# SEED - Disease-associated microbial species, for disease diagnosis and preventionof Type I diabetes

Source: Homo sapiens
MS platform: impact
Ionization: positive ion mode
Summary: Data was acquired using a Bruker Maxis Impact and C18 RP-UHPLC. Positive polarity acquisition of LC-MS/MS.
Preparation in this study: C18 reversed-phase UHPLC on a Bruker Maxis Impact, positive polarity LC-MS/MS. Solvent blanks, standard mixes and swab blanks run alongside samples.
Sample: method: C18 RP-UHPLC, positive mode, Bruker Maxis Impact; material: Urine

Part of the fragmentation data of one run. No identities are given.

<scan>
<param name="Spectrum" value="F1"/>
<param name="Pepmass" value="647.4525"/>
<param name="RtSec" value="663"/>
<MZ>129.989 158.961 226.952 243.941 265.964 337.107 338.110 389.259 409.771 438.288 447.291 525.350 621.420 645.498 647.448</MZ>
<I>28 30 92 35 33 999 114 31 31 26 24 48 33 25 433</I>
</scan>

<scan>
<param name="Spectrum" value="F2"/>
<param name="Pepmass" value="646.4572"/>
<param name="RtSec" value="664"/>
<MZ>90.977 129.988 158.965 226.954 337.107 447.294 496.332 563.382 632.444 643.450 643.882 644.013</MZ>
<I>38 68 43 81 999 71 44 40 38 38 39 50</I>
</scan>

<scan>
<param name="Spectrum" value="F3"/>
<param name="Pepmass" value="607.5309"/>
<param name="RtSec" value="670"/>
<MZ>85.996 90.977 129.988 135.003 158.964 197.978 226.954 265.963 283.264 605.424 607.531</MZ>
<I>10 13 93 19 31 37 66 104 32 14 999</I>
</scan>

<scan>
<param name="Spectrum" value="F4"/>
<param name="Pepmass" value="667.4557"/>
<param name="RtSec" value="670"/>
<MZ>120.983 129.988 158.966 226.952 256.964 265.966 311.290 647.452 648.112 648.450 648.790 651.452 651.695 663.462 664.188 664.439 664.474 664.949 665.456 665.571 667.458</MZ>
<I>22 24 126 180 35 26 32 39 119 86 30 23 34 23 32 47 51 26 36 999 885</I>
</scan>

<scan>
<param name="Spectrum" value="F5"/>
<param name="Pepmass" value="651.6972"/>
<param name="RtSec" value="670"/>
<MZ>158.967 226.953 243.944 337.106 338.110 339.113 648.113 648.444 648.779 649.113 649.449 649.788 651.701</MZ>
<I>43 91 31 999 221 28 306 555 442 198 92 21 268</I>
</scan>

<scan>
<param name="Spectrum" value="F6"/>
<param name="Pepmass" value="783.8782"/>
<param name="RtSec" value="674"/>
<MZ>158.965 226.954 265.963 758.869 760.204 760.520 764.195 764.432 764.530 764.864 765.199 765.535 765.863 780.540 781.029 781.547 782.051 782.290 783.879</MZ>
<I>29 54 27 20 21 33 888 28 999 650 289 133 24 51 45 31 48 64 975</I>
</scan>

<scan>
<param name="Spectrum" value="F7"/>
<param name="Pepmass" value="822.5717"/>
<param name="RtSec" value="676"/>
<MZ>226.952 409.275 438.291 467.311 496.825 525.351 554.373 612.404 764.191 764.526 764.872 822.573</MZ>
<I>13 5 8 8 5 6 8 5 6 9 5 999</I>
</scan>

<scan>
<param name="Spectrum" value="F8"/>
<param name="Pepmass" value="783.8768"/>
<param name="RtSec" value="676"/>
<MZ>158.964 226.952 243.946 265.966 362.925 760.183 763.827 764.196 764.532 764.866 765.199 765.535 765.869 780.532 781.038 781.539 782.046 782.291 783.877</MZ>
<I>21 50 12 24 15 18 12 559 597 392 173 77 22 44 20 25 37 28 999</I>
</scan>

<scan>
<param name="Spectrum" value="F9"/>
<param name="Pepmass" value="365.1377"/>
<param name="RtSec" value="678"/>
<MZ>90.977 105.033 158.965 163.076 226.953 243.102 365.138</MZ>
<I>900 31 552 31 150 50 999</I>
</scan>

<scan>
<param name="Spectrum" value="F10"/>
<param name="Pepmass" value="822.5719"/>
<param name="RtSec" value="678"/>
<MZ>158.966 226.952 438.288 447.291 467.307 496.332 525.357 583.390 612.417 764.201 764.529 764.860 819.553 822.572</MZ>
<I>5 8 8 5 7 6 5 6 6 7 7 6 8 999</I>
</scan>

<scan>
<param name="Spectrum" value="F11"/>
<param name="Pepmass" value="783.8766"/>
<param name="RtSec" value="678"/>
<MZ>226.953 243.939 380.257 757.832 758.165 764.194 764.302 764.530 764.663 764.714 764.864 765.202 765.534 780.194 780.533 780.642 781.028 781.536 782.038 782.296 783.879</MZ>
<I>24 9 13 10 14 320 11 428 16 10 215 91 40 10 19 13 22 24 24 27 999</I>
</scan>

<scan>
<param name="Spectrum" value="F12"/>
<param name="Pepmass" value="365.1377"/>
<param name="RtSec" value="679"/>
<MZ>90.977 158.965 161.019 163.078 226.952 243.097 365.137</MZ>
<I>671 380 25 39 150 30 999</I>
</scan>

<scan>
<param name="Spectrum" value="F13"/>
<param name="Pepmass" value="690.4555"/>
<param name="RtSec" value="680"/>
<MZ>158.966 216.925 226.953 265.967 280.266 352.898 362.935 667.385 667.458 667.655 667.793 668.125 668.461 668.798 686.432 687.141 687.443 687.969 688.468</MZ>
<I>82 150 297 34 60 82 41 64 869 43 999 641 325 105 38 82 317 42 71</I>
</scan>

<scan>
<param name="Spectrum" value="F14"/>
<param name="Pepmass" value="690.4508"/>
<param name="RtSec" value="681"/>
<MZ>158.967 216.923 218.930 226.953 265.970 280.265 667.382 667.458 667.794 668.124 668.462 668.794 686.439 686.814 687.136 687.449 687.802 687.963 688.211 688.463</MZ>
<I>144 185 34 271 57 74 42 999 857 652 320 145 59 85 63 558 42 34 54 114</I>
</scan>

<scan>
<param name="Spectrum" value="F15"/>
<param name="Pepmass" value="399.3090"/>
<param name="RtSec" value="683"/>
<MZ>85.997 129.987 397.297 399.308</MZ>
<I>45 143 34 999</I>
</scan>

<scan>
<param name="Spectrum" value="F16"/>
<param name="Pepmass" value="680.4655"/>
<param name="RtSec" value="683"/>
<MZ>90.977 132.990 158.964 226.953 270.976 337.105 338.110 365.137 366.140 367.143 447.298 563.385 607.383 677.122 677.452 677.563 677.615 677.793 678.126 678.565 680.469</MZ>
<I>33 28 37 51 28 582 80 999 140 33 21 20 21 31 64 33 22 50 27 24 190</I>
</scan>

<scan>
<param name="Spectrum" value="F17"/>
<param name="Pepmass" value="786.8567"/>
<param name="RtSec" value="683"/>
<MZ>226.952 764.194 764.531 764.864 765.199 783.543 783.877 784.213 784.546 784.883 785.214</MZ>
<I>23 54 91 68 35 843 999 724 379 173 59</I>
</scan>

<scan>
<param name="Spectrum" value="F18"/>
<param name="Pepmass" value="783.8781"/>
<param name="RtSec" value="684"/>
<MZ>226.951 313.201 438.796 467.311 467.811 496.327 525.350 554.379 621.415 737.507 764.193 764.531 764.863 765.200 765.529 780.222 780.537 781.038 781.522 781.634 782.043 782.296 783.878</MZ>
<I>18 6 6 7 5 7 5 5 6 10 63 67 61 24 10 8 19 8 14 6 13 19 999</I>
</scan>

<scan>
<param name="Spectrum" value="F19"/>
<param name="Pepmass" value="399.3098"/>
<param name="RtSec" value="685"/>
<MZ>90.978 129.988 197.979 226.955 265.964 397.300 399.310</MZ>
<I>46 125 27 26 22 39 999</I>
</scan>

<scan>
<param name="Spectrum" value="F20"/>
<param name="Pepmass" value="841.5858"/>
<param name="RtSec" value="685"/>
<MZ>158.963 226.952 227.956 265.967 294.940 362.927 430.916 431.922 469.929 496.340 498.900 566.897 783.552 783.880 784.200 821.870 822.047 822.237 822.573 822.908 823.238 823.579 823.899 829.365 837.560 838.067 838.252 838.559 839.561 839.922 841.585</MZ>
<I>92 999 37 30 140 393 260 31 21 28 56 25 26 50 30 22 21 440 677 423 240 63 37 20 34 32 28 60 36 30 994</I>
</scan>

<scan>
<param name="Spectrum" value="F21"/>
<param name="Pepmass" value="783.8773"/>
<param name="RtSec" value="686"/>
<MZ>158.964 226.954 265.964 409.270 409.768 438.289 467.316 525.352 764.195 764.532 764.863 765.200 765.533 780.199 780.533 782.043 782.294 783.877</MZ>
<I>5 23 6 5 5 5 9 6 35 55 31 19 11 14 18 10 18 999</I>
</scan>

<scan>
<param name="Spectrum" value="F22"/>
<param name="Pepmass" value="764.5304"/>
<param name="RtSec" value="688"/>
<MZ>90.976 158.965 216.924 218.923 226.953 284.911 352.896 430.912 447.288 554.373 743.152 743.825 760.790 761.033 761.618 762.524 764.531</MZ>
<I>10 10 23 12 107 8 8 14 8 10 12 8 8 14 15 12 999</I>
</scan>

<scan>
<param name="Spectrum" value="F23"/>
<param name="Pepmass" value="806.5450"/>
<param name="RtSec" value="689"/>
<MZ>158.964 226.953 265.961 362.927 401.944 430.919 764.207 783.545 783.878 784.211 784.548 784.882 785.215 785.560 803.233 803.555 804.215 804.550 804.872</MZ>
<I>24 142 96 48 20 21 26 949 999 773 453 189 57 28 24 35 39 40 51</I>
</scan>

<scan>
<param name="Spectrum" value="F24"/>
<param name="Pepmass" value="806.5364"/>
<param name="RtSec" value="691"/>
<MZ>158.965 226.952 265.964 362.928 430.915 764.531 783.543 783.877 784.210 784.548 784.880 785.215 785.550 803.231 803.552 804.546</MZ>
<I>67 131 83 21 25 41 850 999 762 368 205 71 33 33 30 72</I>
</scan>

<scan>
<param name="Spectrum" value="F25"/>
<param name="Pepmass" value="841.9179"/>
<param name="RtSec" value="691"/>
<MZ>90.978 158.965 226.953 227.956 228.959 265.962 294.940 296.993 362.929 363.933 430.915 431.924 498.904 566.883 706.625 707.635 783.542 783.875 784.211 784.545 822.239 822.571 822.906 823.237 823.575 823.912 838.080 838.220 838.571 838.905 839.563 841.921</MZ>
<I>22 72 381 13 12 26 39 12 173 22 110 12 29 11 32 20 31 35 34 29 223 269 161 67 50 15 18 11 14 12 35 999</I>
</scan>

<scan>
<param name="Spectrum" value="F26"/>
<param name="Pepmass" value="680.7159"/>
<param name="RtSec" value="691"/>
<MZ>135.003 226.953 282.279 337.105 338.109 365.137 366.141 367.143 665.966 666.639 677.478 678.697 678.948 680.720</MZ>
<I>25 62 21 478 62 999 178 36 24 24 39 24 46 261</I>
</scan>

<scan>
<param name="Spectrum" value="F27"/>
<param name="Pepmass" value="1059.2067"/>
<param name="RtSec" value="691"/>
<MZ>226.953 227.206 283.271 311.293 362.927 430.919 498.920 515.888 624.823 1057.208 1059.209</MZ>
<I>75 28 14 15 17 25 16 14 16 16 999</I>
</scan>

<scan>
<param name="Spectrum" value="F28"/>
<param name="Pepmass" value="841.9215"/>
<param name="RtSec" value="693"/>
<MZ>90.976 117.091 158.967 226.904 226.952 265.961 294.938 362.929 430.915 431.922 467.308 496.325 498.905 525.344 554.381 566.891 612.901 706.645 707.633 783.546 783.879 784.208 784.551 822.238 822.483 822.571 822.908 823.241 823.574 838.201 838.563 838.933 839.209 839.564 840.301 841.918</MZ>
<I>12 19 35 18 399 10 37 133 128 17 10 12 26 12 12 12 12 44 21 36 25 34 14 222 10 212 150 47 30 13 18 13 12 18 10 999</I>
</scan>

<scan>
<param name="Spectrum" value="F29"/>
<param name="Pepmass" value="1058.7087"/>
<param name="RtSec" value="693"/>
<MZ>158.966 226.955 227.206 255.231 265.964 401.938 430.916 1056.703 1058.707</MZ>
<I>26 74 19 18 21 22 24 18 999</I>
</scan>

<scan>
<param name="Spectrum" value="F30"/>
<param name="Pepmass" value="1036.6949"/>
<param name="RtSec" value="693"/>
<MZ>158.963 226.954 283.263 294.937 362.927 420.889 430.912 556.872 1036.693</MZ>
<I>32 102 34 31 41 28 30 18 999</I>
</scan>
